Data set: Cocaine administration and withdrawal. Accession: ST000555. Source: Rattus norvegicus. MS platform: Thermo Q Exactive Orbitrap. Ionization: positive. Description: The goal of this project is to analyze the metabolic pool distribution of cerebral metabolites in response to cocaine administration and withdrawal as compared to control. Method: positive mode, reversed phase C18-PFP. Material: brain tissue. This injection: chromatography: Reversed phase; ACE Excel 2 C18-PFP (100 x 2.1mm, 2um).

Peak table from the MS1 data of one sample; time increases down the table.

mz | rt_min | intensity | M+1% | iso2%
504.4 | 3.78 | 3.7e4 | - | -
710.0 | 3.78 | 3.2e4 | - | -
437.0 | 3.79 | 1.1e5 | - | -
852.4 | 3.79 | 7.2e4 | - | -
447.8 | 3.79 | 5.2e4 | - | -
428.2 | 3.79 | 5.1e4 | - | -
837.9 | 3.79 | 3.7e4 | - | -
125.2 | 3.79 | 3.5e4 | - | -
968.8 | 3.79 | 3.1e4 | - | -
103.2 | 3.80 | 6.9e4 | - | -
313.2 | 3.80 | 5.8e4 | - | -
436.8 | 3.80 | 5.7e4 | - | -
710.5 | 3.80 | 4.1e4 | - | -
852.1 | 3.80 | 4.1e4 | - | -
924.6 | 3.80 | 4.0e4 | - | -
314.1 | 3.80 | 3.2e4 | - | -
194.2 | 3.81 | 7.1e4 | - | -
935.0 | 3.81 | 4.1e4 | - | -
329.9 | 3.81 | 3.2e4 | - | -
331.2 | 3.81 | 3.1e4 | - | -
936.1 | 3.81 | 6.1e4 | - | -
924.0 | 3.81 | 3.5e4 | - | -
997.7 | 3.81 | 3.2e4 | - | -
991.7 | 3.81 | 3.1e4 | - | -
879.0 | 3.82 | 9.3e4 | 89 | -
490.0 | 3.82 | 5.4e4 | - | -
606.4 | 3.82 | 5.4e4 | - | -
230.1 | 3.82 | 3.2e4 | - | -
902.4 | 3.83 | 1.1e5 | - | -
896.6 | 3.83 | 8.7e4 | 44 | -
964.5 | 3.83 | 5.6e4 | - | -
891.6 | 3.83 | 5.3e4 | 50 | -
526.4 | 3.83 | 4.5e4 | - | -
340.3 | 3.83 | 3.9e4 | - | -
265.2 | 3.83 | 3.2e4 | - | -
272.0 | 3.83 | 3.1e4 | - | -
165.1 | 3.83 | 9.1e4 | - | -
997.3 | 3.83 | 7.6e4 | - | -
606.7 | 3.83 | 7.2e4 | - | -
904.5 | 3.83 | 6.2e4 | - | -
460.3 | 3.83 | 5.8e4 | - | -
891.0 | 3.83 | 5.4e4 | - | -
315.0 | 3.83 | 5.1e4 | - | -
897.3 | 3.83 | 4.4e4 | - | -
970.0 | 3.83 | 4.3e4 | - | -
450.2 | 3.83 | 4.2e4 | 38 | -
193.2 | 3.83 | 4.2e4 | - | -
999.3 | 3.83 | 4.0e4 | - | -
863.0 | 3.83 | 4.0e4 | - | -
943.0 | 3.83 | 3.3e4 | - | -
885.7 | 3.83 | 3.3e4 | - | -
991.3 | 3.83 | 3.2e4 | 68 | -
983.1 | 3.83 | 3.2e4 | - | -
952.4 | 3.83 | 3.1e4 | - | -
228.0 | 3.84 | 1.0e5 | 24 | -
931.4 | 3.84 | 8.5e4 | 32 | -
211.1 | 3.84 | 5.9e4 | - | -
964.1 | 3.84 | 5.7e4 | 75 | -
935.6 | 3.84 | 4.8e4 | - | -
458.7 | 3.84 | 4.2e4 | - | -
469.8 | 3.84 | 4.0e4 | - | -
970.7 | 3.84 | 3.6e4 | - | -
233.1 | 3.84 | 3.4e4 | - | -
958.9 | 3.85 | 4.8e4 | 57 | -
903.4 | 3.85 | 4.0e4 | - | -
943.3 | 3.85 | 3.7e4 | 77 | -
386.2 | 3.85 | 3.6e4 | - | -
969.4 | 3.85 | 3.5e4 | - | -
779.8 | 3.85 | 1.1e5 | 21 | -
857.6 | 3.85 | 1.0e5 | 41 | -
714.8 | 3.85 | 7.9e4 | 28 | -
351.1 | 3.85 | 5.2e4 | - | -
316.2 | 3.85 | 3.8e4 | - | -
952.8 | 3.86 | 1.2e5 | - | -
317.3 | 3.86 | 6.6e4 | - | -
659.7 | 3.86 | 3.4e4 | - | -
819.2 | 3.86 | 3.4e4 | - | -
206.1 | 3.87 | 1.1e5 | - | -
189.0 | 3.87 | 6.6e4 | - | -
333.2 | 3.87 | 5.7e4 | - | -
899.2 | 3.87 | 3.9e4 | 67 | -
454.6 | 3.87 | 3.2e4 | - | -
956.0 | 3.87 | 3.2e4 | - | -
374.3 | 3.88 | 5.7e4 | - | -
725.1 | 3.88 | 5.5e4 | - | -
157.2 | 3.88 | 3.8e4 | - | -
496.3 | 3.88 | 3.4e4 | - | -
472.3 | 3.88 | 4.5e4 | 40 | -
928.2 | 3.88 | 4.3e4 | - | -
716.4 | 3.88 | 3.4e4 | - | -
303.2 | 3.89 | 1.4e5 | 30 | -
352.1 | 3.89 | 1.3e5 | 26 | 12
626.0 | 3.89 | 1.2e5 | - | -
321.1 | 3.89 | 1.2e5 | 22 | 18
334.2 | 3.89 | 1.2e5 | - | -
627.1 | 3.89 | 9.3e4 | - | -
849.9 | 3.89 | 8.4e4 | - | -
480.8 | 3.89 | 7.8e4 | - | -
401.1 | 3.89 | 7.0e4 | - | -
481.4 | 3.89 | 6.9e4 | - | -
325.3 | 3.89 | 6.6e4 | - | -
628.3 | 3.89 | 6.5e4 | 61 | -
491.9 | 3.89 | 5.5e4 | - | -
482.4 | 3.89 | 5.0e4 | 43 | -
622.4 | 3.89 | 4.9e4 | - | -
410.1 | 3.89 | 4.8e4 | - | -
623.9 | 3.89 | 4.4e4 | - | -
928.8 | 3.89 | 4.4e4 | - | -
411.2 | 3.89 | 4.3e4 | - | -
405.1 | 3.89 | 3.7e4 | - | -
926.7 | 3.89 | 3.4e4 | - | -
636.0 | 3.89 | 3.2e4 | - | -
658.2 | 3.89 | 3.1e4 | - | -
947.6 | 3.89 | 3.1e4 | - | -
602.1 | 3.90 | 1.4e5 | - | -
324.3 | 3.90 | 1.2e5 | - | -
412.2 | 3.90 | 6.0e4 | 44 | -
402.1 | 3.90 | 4.8e4 | - | -
404.1 | 3.90 | 4.7e4 | - | -
620.5 | 3.90 | 4.1e4 | - | -
403.2 | 3.90 | 3.9e4 | - | -
634.4 | 3.90 | 3.7e4 | - | -
657.2 | 3.90 | 3.6e4 | - | -
387.2 | 3.90 | 3.4e4 | - | -
851.6 | 3.90 | 3.3e4 | - | -
414.2 | 3.90 | 3.2e4 | - | -
656.2 | 3.90 | 3.2e4 | - | -
851.3 | 3.90 | 4.7e4 | - | -
981.0 | 3.90 | 4.6e4 | - | -
967.2 | 3.90 | 4.5e4 | - | -
601.3 | 3.90 | 4.3e4 | - | -
848.9 | 3.90 | 4.1e4 | - | -
970.7 | 3.91 | 5.2e4 | - | -
335.2 | 3.91 | 4.6e4 | - | -
879.7 | 3.91 | 3.2e4 | - | -
222.0 | 3.92 | 7.6e4 | - | -
190.1 | 3.92 | 6.5e4 | - | -
504.4 | 3.92 | 5.3e4 | - | -
976.7 | 3.92 | 4.5e4 | - | -
455.4 | 3.93 | 1.1e5 | 26 | -
408.0 | 3.93 | 8.0e4 | 23 | -
502.8 | 3.93 | 6.9e4 | - | -
494.4 | 3.93 | 5.4e4 | 30 | -
505.0 | 3.93 | 3.7e4 | - | -
672.6 | 3.93 | 3.4e4 | - | -
894.7 | 3.93 | 3.3e4 | - | -
977.5 | 3.94 | 5.3e4 | 57 | -
818.7 | 3.94 | 4.2e4 | - | -
454.5 | 3.94 | 4.1e4 | - | -
284.0 | 3.94 | 3.8e4 | - | -
912.1 | 3.94 | 3.6e4 | - | -
898.4 | 3.94 | 3.4e4 | - | -
968.5 | 3.94 | 3.3e4 | - | -
972.4 | 3.95 | 9.3e4 | - | -
810.8 | 3.95 | 5.2e4 | - | -
970.3 | 3.95 | 5.2e4 | 60 | -
983.6 | 3.95 | 4.0e4 | 41 | -
274.2 | 3.95 | 3.5e4 | - | -
985.2 | 3.95 | 3.2e4 | - | -
973.3 | 3.95 | 1.1e5 | 30 | -
211.3 | 3.95 | 5.5e4 | - | -
212.0 | 3.96 | 1.3e5 | - | -
294.2 | 3.96 | 1.0e5 | 25 | -
293.0 | 3.96 | 9.1e4 | - | -
903.8 | 3.96 | 7.1e4 | - | -
965.7 | 3.96 | 4.5e4 | - | -
855.4 | 3.96 | 4.1e4 | - | -
884.4 | 3.96 | 3.9e4 | - | -
898.1 | 3.96 | 3.8e4 | 69 | -
191.2 | 3.96 | 3.5e4 | - | -
694.9 | 3.96 | 3.3e4 | - | -
534.0 | 3.97 | 1.4e5 | - | -
915.6 | 3.97 | 1.0e5 | - | -
147.1 | 3.97 | 8.4e4 | - | -
969.4 | 3.97 | 6.2e4 | - | -
856.2 | 3.97 | 6.1e4 | 70 | -
964.2 | 3.97 | 6.0e4 | 63 | -
164.1 | 3.97 | 5.7e4 | - | -
526.2 | 3.97 | 4.7e4 | - | -
536.0 | 3.97 | 4.6e4 | - | -
821.5 | 3.97 | 3.5e4 | 61 | -
875.3 | 3.97 | 3.5e4 | - | -
866.3 | 3.97 | 3.5e4 | 77 | -
469.0 | 3.97 | 3.4e4 | - | -
953.8 | 3.97 | 3.3e4 | - | -
844.7 | 3.97 | 3.2e4 | - | -
991.3 | 3.97 | 3.1e4 | - | -
905.2 | 3.98 | 7.5e4 | - | -
975.8 | 3.98 | 6.0e4 | - | -
841.3 | 3.98 | 6.0e4 | - | -
840.0 | 3.98 | 5.3e4 | - | -
913.9 | 3.98 | 4.5e4 | - | -
317.2 | 3.98 | 4.4e4 | - | -
823.4 | 3.98 | 4.1e4 | - | -
858.7 | 3.98 | 4.0e4 | 80 | -
787.9 | 3.98 | 3.9e4 | - | -
808.0 | 3.98 | 3.8e4 | - | -
813.9 | 3.98 | 3.7e4 | - | -
916.1 | 3.98 | 3.5e4 | - | -
516.4 | 3.98 | 3.5e4 | - | -
625.8 | 3.98 | 3.5e4 | - | -
209.0 | 3.98 | 3.4e4 | - | -
887.2 | 3.98 | 3.2e4 | - | -
883.8 | 3.98 | 3.1e4 | - | -
908.9 | 3.98 | 3.1e4 | - | -
875.7 | 3.98 | 3.6e4 | - | -
770.7 | 3.98 | 3.5e4 | 64 | -
481.1 | 3.98 | 3.1e4 | - | -
907.9 | 3.98 | 3.1e4 | - | -
220.1 | 3.99 | 1.2e5 | - | -
146.3 | 3.99 | 6.6e4 | - | -
203.1 | 3.99 | 6.6e4 | - | -
896.1 | 3.99 | 5.9e4 | - | -
901.8 | 3.99 | 5.5e4 | 52 | -
219.3 | 3.99 | 3.8e4 | - | -
305.2 | 3.99 | 3.7e4 | - | -
963.2 | 3.99 | 3.5e4 | - | -
844.1 | 3.99 | 3.0e4 | - | -
830.4 | 4.00 | 8.4e4 | - | -
938.1 | 4.00 | 4.9e4 | 50 | -
792.1 | 4.00 | 3.2e4 | - | -
830.8 | 4.00 | 6.9e4 | - | -
901.4 | 4.00 | 3.3e4 | - | -
546.8 | 4.01 | 8.2e4 | - | -
538.4 | 4.01 | 5.3e4 | 23 | -
242.1 | 4.01 | 3.4e4 | - | -
820.6 | 4.02 | 3.2e4 | - | -
878.0 | 4.03 | 4.1e4 | - | -
730.4 | 4.03 | 3.2e4 | - | -
374.3 | 4.03 | 4.5e4 | 28 | -
298.2 | 4.03 | 4.0e4 | - | -
299.3 | 4.03 | 3.6e4 | - | -
964.6 | 4.04 | 7.8e4 | 46 | -
804.1 | 4.04 | 6.7e4 | - | -
789.7 | 4.04 | 6.4e4 | - | -
775.6 | 4.04 | 5.9e4 | - | -
973.2 | 4.04 | 5.6e4 | - | -
790.3 | 4.04 | 5.6e4 | - | -
785.8 | 4.04 | 4.8e4 | - | -
878.6 | 4.04 | 4.4e4 | - | -
206.3 | 4.04 | 4.1e4 | - | -
918.4 | 4.04 | 3.9e4 | - | -
570.5 | 4.04 | 3.7e4 | - | -
877.5 | 4.04 | 3.2e4 | - | -
882.5 | 4.04 | 3.2e4 | 73 | -
796.2 | 4.04 | 3.1e4 | - | -
782.9 | 4.04 | 3.1e4 | - | -
578.1 | 4.05 | 1.1e5 | - | -
568.9 | 4.05 | 7.2e4 | - | -
776.2 | 4.05 | 7.2e4 | 26 | 25
391.1 | 4.05 | 7.1e4 | - | -
812.3 | 4.05 | 6.2e4 | 83 | -
789.1 | 4.05 | 5.6e4 | - | -
925.5 | 4.05 | 5.5e4 | 76 | -
972.7 | 4.05 | 5.0e4 | - | -
961.6 | 4.05 | 4.5e4 | 93 | -
874.6 | 4.05 | 4.2e4 | - | -
966.9 | 4.05 | 3.9e4 | 84 | -
246.2 | 4.05 | 3.4e4 | - | -
815.2 | 4.05 | 3.2e4 | - | -
993.2 | 4.05 | 3.1e4 | - | -
787.2 | 4.05 | 3.1e4 | - | -
936.7 | 4.05 | 6.4e4 | 51 | -
786.6 | 4.05 | 5.1e4 | - | -
803.3 | 4.05 | 4.8e4 | - | -
788.6 | 4.05 | 4.8e4 | - | -
774.9 | 4.05 | 4.5e4 | - | -
869.7 | 4.05 | 3.4e4 | - | -
873.7 | 4.05 | 3.3e4 | - | -
726.9 | 4.05 | 3.3e4 | - | -
428.4 | 4.05 | 3.1e4 | - | -
957.4 | 4.06 | 8.4e4 | - | -
934.0 | 4.06 | 8.0e4 | - | -
951.7 | 4.06 | 6.5e4 | - | -
981.4 | 4.06 | 4.2e4 | 51 | -
783.9 | 4.06 | 4.0e4 | 50 | -
939.3 | 4.06 | 3.8e4 | - | -
334.3 | 4.06 | 3.4e4 | - | -
329.5 | 4.06 | 3.4e4 | - | -
975.0 | 4.06 | 3.3e4 | - | -
934.4 | 4.07 | 9.1e4 | - | -
764.3 | 4.07 | 4.8e4 | - | -
996.2 | 4.07 | 4.3e4 | - | -
976.3 | 4.07 | 4.2e4 | - | -
968.6 | 4.07 | 4.0e4 | 96 | -
306.2 | 4.07 | 3.9e4 | - | -
971.5 | 4.07 | 3.1e4 | - | -
916.7 | 4.07 | 8.8e4 | - | -
941.5 | 4.07 | 7.3e4 | - | -
929.3 | 4.07 | 6.9e4 | - | -
952.1 | 4.07 | 6.2e4 | - | -
997.0 | 4.07 | 5.2e4 | - | -
208.2 | 4.07 | 3.9e4 | - | -
590.9 | 4.07 | 3.7e4 | - | -
592.2 | 4.07 | 3.1e4 | 54 | -
405.8 | 4.08 | 1.1e5 | - | -
819.0 | 4.08 | 3.2e4 | - | -
940.1 | 4.09 | 1.3e5 | - | -
726.0 | 4.09 | 5.7e4 | - | -
717.5 | 4.09 | 5.2e4 | - | -
936.2 | 4.09 | 4.3e4 | - | -
920.4 | 4.09 | 4.3e4 | - | -
907.7 | 4.09 | 3.8e4 | - | -
764.0 | 4.09 | 3.4e4 | 67 | -
363.0 | 4.09 | 3.3e4 | - | -
949.3 | 4.10 | 9.4e4 | - | -
997.7 | 4.10 | 4.2e4 | - | -
96.1 | 4.10 | 1.1e5 | - | -
948.5 | 4.10 | 8.2e4 | - | -
983.2 | 4.10 | 7.4e4 | 53 | -
912.3 | 4.10 | 3.2e4 | - | -
497.4 | 4.10 | 3.0e4 | - | -
420.5 | 4.11 | 1.2e5 | - | -
129.2 | 4.11 | 9.4e4 | - | -
991.5 | 4.11 | 8.9e4 | 65 | -
612.9 | 4.11 | 5.5e4 | 40 | -
300.3 | 4.11 | 3.8e4 | - | -
408.7 | 4.11 | 3.5e4 | - | -
403.6 | 4.11 | 3.2e4 | - | -
415.7 | 4.11 | 3.2e4 | - | -
994.7 | 4.12 | 3.1e4 | - | -
156.0 | 4.13 | 3.9e4 | - | -
860.5 | 4.13 | 3.5e4 | - | -
302.2 | 4.13 | 3.4e4 | - | -
303.3 | 4.13 | 3.3e4 | - | -
331.2 | 4.13 | 3.1e4 | - | -
194.2 | 4.13 | 6.2e4 | - | -
326.1 | 4.13 | 4.5e4 | - | -
861.6 | 4.13 | 3.2e4 | - | -
924.4 | 4.13 | 3.2e4 | - | -
643.5 | 4.14 | 1.4e5 | 32 | 17
848.6 | 4.14 | 5.5e4 | 60 | -
745.7 | 4.14 | 4.5e4 | 36 | -
170.2 | 4.14 | 4.3e4 | - | -
634.9 | 4.14 | 3.9e4 | 36 | -
859.6 | 4.14 | 3.7e4 | - | -
996.1 | 4.14 | 3.7e4 | 63 | -
850.0 | 4.14 | 3.3e4 | - | -
924.8 | 4.14 | 3.0e4 | - | -
846.9 | 4.15 | 1.0e5 | 54 | -
745.2 | 4.15 | 7.5e4 | - | -
913.7 | 4.15 | 6.3e4 | - | -
956.2 | 4.15 | 5.8e4 | - | -
888.3 | 4.15 | 5.3e4 | - | -
915.8 | 4.15 | 4.5e4 | - | -
862.6 | 4.15 | 4.3e4 | 58 | -
925.8 | 4.15 | 3.6e4 | - | -
429.5 | 4.15 | 3.5e4 | - | -
855.9 | 4.15 | 3.4e4 | - | -
955.6 | 4.15 | 3.3e4 | - | -
872.6 | 4.15 | 3.1e4 | - | -
908.5 | 4.15 | 1.1e5 | 27 | 16
813.0 | 4.15 | 8.6e4 | - | -
975.3 | 4.15 | 8.2e4 | - | -
915.3 | 4.15 | 5.6e4 | - | -
750.9 | 4.15 | 5.4e4 | - | -
894.6 | 4.15 | 4.6e4 | 61 | -
752.6 | 4.15 | 3.6e4 | 53 | -
896.6 | 4.15 | 3.2e4 | - | -
982.1 | 4.15 | 3.1e4 | - | -
831.9 | 4.16 | 6.4e4 | 64 | -
665.6 | 4.17 | 1.2e5 | - | -
832.2 | 4.17 | 9.4e4 | - | -
451.3 | 4.17 | 5.3e4 | - | -
444.1 | 4.17 | 4.4e4 | - | -
835.1 | 4.17 | 4.2e4 | - | -
823.8 | 4.17 | 4.0e4 | - | -
438.4 | 4.17 | 3.4e4 | - | -
823.2 | 4.17 | 3.4e4 | - | -
658.5 | 4.17 | 3.1e4 | - | -
666.1 | 4.18 | 6.6e4 | - | -
445.2 | 4.18 | 5.7e4 | - | -
346.2 | 4.18 | 4.7e4 | - | -
656.8 | 4.18 | 3.8e4 | - | -
974.7 | 4.18 | 3.5e4 | - | -
912.8 | 4.18 | 4.5e4 | - | -
905.2 | 4.18 | 4.1e4 | 82 | -
347.3 | 4.18 | 3.7e4 | - | -
979.3 | 4.19 | 4.6e4 | - | -
455.3 | 4.19 | 4.5e4 | 28 | -
315.1 | 4.19 | 4.1e4 | - | -
298.2 | 4.19 | 3.9e4 | - | -
687.6 | 4.20 | 9.2e4 | - | -
458.7 | 4.20 | 6.0e4 | - | -
459.6 | 4.20 | 5.1e4 | 30 | -
968.2 | 4.20 | 4.1e4 | - | -
214.1 | 4.20 | 4.0e4 | - | -
447.3 | 4.20 | 4.0e4 | - | -
959.2 | 4.20 | 3.1e4 | - | -
810.9 | 4.20 | 8.1e4 | 79 | -
687.3 | 4.20 | 6.4e4 | - | -
966.1 | 4.20 | 6.3e4 | 92 | -
996.5 | 4.20 | 5.3e4 | 45 | -
466.0 | 4.20 | 4.8e4 | - | -
678.9 | 4.20 | 4.3e4 | - | -
453.2 | 4.20 | 4.1e4 | - | -
882.5 | 4.20 | 3.8e4 | - | -
859.9 | 4.20 | 3.4e4 | - | -
852.2 | 4.20 | 3.2e4 | 82 | -
95.7 | 4.21 | 9.0e4 | - | -
